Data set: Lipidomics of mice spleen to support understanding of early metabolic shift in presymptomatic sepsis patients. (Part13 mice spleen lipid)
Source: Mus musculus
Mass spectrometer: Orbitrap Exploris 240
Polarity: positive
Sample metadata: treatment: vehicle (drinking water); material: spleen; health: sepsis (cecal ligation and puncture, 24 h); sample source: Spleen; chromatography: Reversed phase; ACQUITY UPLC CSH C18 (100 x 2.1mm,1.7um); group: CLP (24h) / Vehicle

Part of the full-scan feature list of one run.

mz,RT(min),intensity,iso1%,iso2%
736.543,10.56,2.2e8,52,13
663.454,10.56,7.7e7,45,11
1398.990,10.56,1.5e7,88,52
764.574,10.56,1.0e7,54,-
1342.927,10.56,7.2e6,94,45
750.559,10.56,6.3e6,54,22
702.413,10.56,5.1e6,39,-
680.480,10.57,5.4e7,51,13
722.528,10.58,2.4e7,49,15
685.436,10.59,1.3e7,50,14
701.410,10.59,1.1e7,-,-
794.569,10.64,5.8e6,55,17
708.512,10.65,4.7e7,49,13
796.621,10.65,5.1e6,55,-
984.237,10.71,1.2e7,93,-
987.236,10.71,6.2e6,53,24
720.590,10.92,2.2e7,43,11
834.220,10.92,9.1e6,78,66
744.554,10.96,1.3e7,47,12
812.616,10.98,8.6e6,50,15
752.559,11.05,1.2e7,48,-
776.559,11.06,7.9e6,50,-
746.606,11.11,4.1e7,46,12
670.188,11.12,4.5e6,64,47
1044.204,11.18,6.0e6,98,95
834.220,11.43,3.4e7,79,68
796.622,11.57,4.2e6,51,13
1044.204,11.81,4.5e6,100,98
838.632,11.95,4.8e6,53,16
752.559,11.96,1.5e7,49,13
759.638,12.05,4.1e6,48,13
984.237,12.15,9.8e6,93,85
762.601,12.16,1.7e7,48,13
1044.204,12.23,5.1e6,98,96
684.203,12.28,1.9e7,65,52
811.669,12.57,1.5e7,55,16
920.330,12.57,4.8e6,86,72
892.298,12.58,1.1e8,86,72
788.617,12.58,1.7e7,48,13
908.239,12.66,9.2e6,86,74
1040.299,12.80,7.2e6,101,94
796.585,12.85,6.7e6,49,15
984.237,13.06,2.4e7,95,89
1012.268,13.06,5.1e6,96,88
774.253,13.14,4.9e7,72,58
667.177,13.14,1.7e7,63,48
757.227,13.14,1.2e7,74,56
1072.308,13.19,1.3e9,104,101
1100.337,13.19,3.1e7,92,89
1114.351,13.19,1.8e7,90,80
1073.156,13.19,1.0e7,79,61
1073.187,13.19,8.2e6,-,-
1093.237,13.19,7.9e6,105,86
355.070,13.19,6.3e6,27,13
1075.458,13.19,5.7e6,-,-
1075.184,13.19,5.3e6,-,-
1099.319,13.19,4.9e6,-,-
203.086,13.19,4.6e6,-,-
1128.370,13.20,6.9e7,103,98
202.078,13.20,2.4e7,14,-
1113.334,13.20,5.6e6,-,-
1038.268,13.20,5.5e6,101,-
1136.253,13.20,5.1e6,79,-
299.062,13.20,4.8e6,-,-
359.028,13.20,4.7e6,40,-
967.211,13.21,6.4e6,-,-
1037.269,13.21,4.5e6,-,-
268.978,13.21,3.8e6,-,-
984.237,13.22,3.7e7,94,86
1040.300,13.22,2.7e7,104,98
746.570,13.22,1.2e7,53,16
968.211,13.22,7.8e6,84,66
1013.268,13.22,7.6e6,80,46
1012.267,13.22,7.3e6,-,-
848.272,13.23,9.1e7,82,72
1026.284,13.23,4.7e6,81,72
774.253,13.29,7.6e6,75,58
536.613,13.30,5.0e6,40,-
908.239,13.37,9.2e6,85,75
1044.204,13.39,2.3e7,99,95
1100.267,13.39,1.4e7,102,96
1134.254,13.40,1.5e7,101,106
748.622,13.40,7.5e6,50,14
1190.316,13.40,6.4e6,-,-
1072.234,13.40,4.9e6,101,99
758.222,13.40,4.3e6,75,63
1087.252,13.40,4.2e6,93,66
780.590,13.41,1.2e7,45,14
744.206,13.42,1.2e7,72,53
1194.221,13.42,5.0e6,110,-
924.270,13.43,9.4e6,90,74
1012.268,13.49,1.3e7,-,-
786.308,13.49,1.3e7,69,56
1026.284,13.49,8.9e6,93,86
1005.167,13.49,5.0e6,93,96
989.188,13.49,4.8e6,-,-
984.237,13.50,7.8e7,92,88
1040.299,13.50,2.2e7,95,92
1013.268,13.50,1.3e7,87,52
990.183,13.50,5.9e6,97,60
967.212,13.50,4.2e6,92,89
924.270,13.53,6.6e7,87,77
952.301,13.53,5.3e6,94,79
817.193,13.53,4.1e6,79,66
980.333,13.53,3.9e6,93,81
862.287,13.53,3.9e6,80,67
995.349,13.56,7.9e6,81,51
994.348,13.56,7.3e6,-,-
966.317,13.58,3.8e8,88,79
1022.380,13.58,1.3e7,99,88
1008.360,13.58,3.9e6,86,76
982.258,13.59,2.4e7,98,-
1038.320,13.59,6.1e6,93,-
893.298,13.59,5.7e6,66,28
892.298,13.59,5.4e6,-,-
813.684,13.61,1.7e8,52,16
1174.357,13.61,2.1e7,116,-
835.666,13.61,1.9e7,62,17
202.078,13.61,1.8e7,16,-
1147.159,13.61,8.0e6,-,-
780.590,13.61,7.5e6,46,-
1167.255,13.61,5.6e6,105,-
359.028,13.61,4.3e6,32,33
1146.327,13.62,1.2e9,111,-
1202.389,13.62,8.7e7,118,-
1188.368,13.62,1.5e7,113,100
1148.158,13.62,9.8e6,58,36
1148.494,13.62,9.5e6,58,-
1147.196,13.62,8.4e6,113,66
1147.496,13.62,8.2e6,-,-
1147.461,13.62,6.5e6,78,-
1112.289,13.62,4.5e6,102,-
355.070,13.62,4.1e6,-,-
787.669,13.64,3.7e7,55,17
816.647,13.64,6.7e6,49,20
790.633,13.64,5.6e6,42,-
809.651,13.64,4.5e6,52,-
1251.283,13.64,4.4e6,96,-
758.222,13.65,4.9e7,72,57
924.270,13.65,2.4e7,89,79
1135.255,13.65,1.9e7,97,72
815.285,13.65,5.0e6,77,40
591.496,13.66,1.7e7,39,8
1134.254,13.66,1.7e7,-,-
1191.312,13.66,1.3e7,99,71
1190.310,13.66,1.0e7,-,-
1160.003,13.66,8.5e6,70,31
814.285,13.66,5.7e6,-,-
586.541,13.66,5.7e6,42,-
551.503,13.66,5.5e6,38,-
607.470,13.66,5.1e6,38,12
684.240,13.68,7.4e6,69,53
742.281,13.69,1.0e7,61,50
1386.193,13.69,4.6e6,131,-
922.291,13.74,7.9e7,88,82
662.572,13.74,6.8e6,46,11
667.528,13.74,4.4e6,47,12
1352.206,13.75,8.3e6,132,-
1296.144,13.75,6.8e6,117,-
980.333,13.76,6.2e6,94,77
925.272,13.77,5.3e7,84,47
952.302,13.77,7.0e6,77,65
1058.256,13.80,4.9e6,105,96
1176.210,13.85,3.2e7,117,-
1236.176,13.85,3.0e7,120,-
810.682,13.85,2.3e7,57,15
1292.239,13.85,1.6e7,126,-
832.664,13.85,1.6e7,52,16
1074.288,13.85,1.4e7,101,103
1232.273,13.85,1.3e7,123,-
1086.160,13.85,7.5e6,97,96
815.700,13.85,7.3e6,47,13
1264.206,13.85,5.7e6,113,101
1278.223,13.85,4.1e6,120,-
784.666,13.87,6.9e6,47,13
806.648,13.87,4.7e6,47,13
1026.193,13.88,6.5e7,99,94
1082.255,13.88,5.3e6,102,94
646.614,13.90,2.7e7,47,10
668.595,13.90,1.4e7,45,13
628.603,13.90,7.3e6,43,16
719.703,13.90,7.2e6,57,13
1220.346,13.93,8.7e8,115,-
1276.408,13.93,7.9e7,122,-
1074.287,13.93,1.6e7,95,94
202.078,13.93,1.6e7,13,-
1262.384,13.93,1.2e7,118,-
1130.349,13.93,1.0e7,84,93
1242.275,13.93,8.2e6,95,73
1221.161,13.93,7.5e6,97,-
1221.199,13.93,6.4e6,-,-
1221.531,13.93,6.1e6,99,-
1241.273,13.93,5.8e6,-,-
1187.304,13.93,4.5e6,36,27
359.029,13.93,3.8e6,27,-
1186.311,13.93,3.8e6,-,-
1249.376,13.94,4.0e7,99,66
1248.375,13.94,3.1e7,-,-
1116.244,13.94,6.3e6,88,101
1173.307,13.94,5.4e6,90,65
